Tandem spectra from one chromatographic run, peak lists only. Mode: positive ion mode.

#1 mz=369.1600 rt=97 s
333.1450,46
182.0812,999
164.0706,984
136.0757,102
110.0600,41

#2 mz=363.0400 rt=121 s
363.0439,467
353.0591,999
335.0481,448
317.0370,36
226.0506,80
208.0395,237
180.0442,37
84.9599,36

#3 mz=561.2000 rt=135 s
561.1975,844
530.0591,68
373.0307,79
261.2527,63
245.7785,55
203.0529,123
177.0548,999
163.2124,58
145.0283,110

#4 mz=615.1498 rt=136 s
615.1504,999
597.1434,142
409.1099,152
343.9005,22
334.3893,25
325.4032,26
244.9414,26

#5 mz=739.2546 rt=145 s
739.2600,251
678.4004,51
437.1409,230
364.1130,65
325.1044,999
294.0865,71
257.2223,49
249.7218,42
163.0118,47
159.1142,38
131.1257,40

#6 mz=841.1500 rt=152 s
795.1398,229
693.1260,55
675.1063,90
453.0486,62
423.0432,63
411.0413,269
405.0540,57
399.0387,198
393.0295,299
387.0385,999
381.0270,69
376.1553,55
369.0277,821
351.0186,74

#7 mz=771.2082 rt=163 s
433.1136,68
415.1027,81
397.0922,64
379.0818,56
367.0813,70
337.0706,137
321.0972,50
313.0708,316
283.0598,182
177.0548,999
145.0284,276

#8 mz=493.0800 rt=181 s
493.0771,999
417.0694,281
412.3739,29
341.0593,47
272.9816,179
261.0934,142
255.0156,401
243.0844,102
196.9748,171
179.0081,157
160.9984,32
95.1167,22

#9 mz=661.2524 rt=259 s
661.2519,999
619.2384,916
618.2323,856
590.2391,91
572.7396,66
559.2208,224
558.2121,108
556.1957,110
543.1795,68
472.1767,404
471.9043,70
457.1546,72
431.1745,465
361.6760,63

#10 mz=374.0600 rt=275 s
329.0052,69
252.9971,119
251.0004,63
176.9890,120
174.9922,216
98.9841,999

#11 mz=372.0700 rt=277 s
327.0078,89
251.0000,227
174.9920,419
98.9841,999

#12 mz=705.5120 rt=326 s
576.5076,178
185.0771,164
184.0735,999
124.9998,47
95.0857,31
86.0965,111
81.0700,43

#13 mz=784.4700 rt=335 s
643.4559,80
611.4306,97
320.2211,34
295.1903,39
277.1796,160
185.0771,47
184.0734,999
137.0598,115
125.0002,47
86.0965,113

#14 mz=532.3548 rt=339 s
532.3546,233
487.2973,237
431.2348,398
375.1722,999
319.1093,454
263.0468,235
213.0759,129

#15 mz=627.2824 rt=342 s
627.2839,320
585.2701,999
584.2603,134
583.2897,75
541.2791,66
497.2540,55
440.2201,54
424.2243,62
308.1493,878
290.1378,69
262.1439,219
244.1337,208
234.1491,218
216.1390,175

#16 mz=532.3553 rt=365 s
532.3534,207
487.2977,317
431.2352,382
375.1723,999
319.1091,404
263.0475,155

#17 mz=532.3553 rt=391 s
532.3573,106
524.5211,61
487.2957,265
431.2374,400
375.1714,999
319.1086,402
263.0447,111
250.1946,61
79.8781,46

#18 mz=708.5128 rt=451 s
677.7294,35
663.4556,404
607.3893,529
590.4304,36
551.3292,452
495.2662,999
439.2036,597
435.1344,31
383.1416,354
327.0782,130
218.8366,32
134.9816,36

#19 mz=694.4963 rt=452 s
663.4498,307
607.3903,537
551.3285,490
495.2656,999
439.2033,565
383.1408,269
327.0776,118

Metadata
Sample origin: Cucumis melo
Mass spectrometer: q-exactive
Treatment: seed bacterization with Bacillus subtilis 3610
Time: 45 days plant
Material: leaf
Title: Bacterized plants 2 - control and 3610
MassIVE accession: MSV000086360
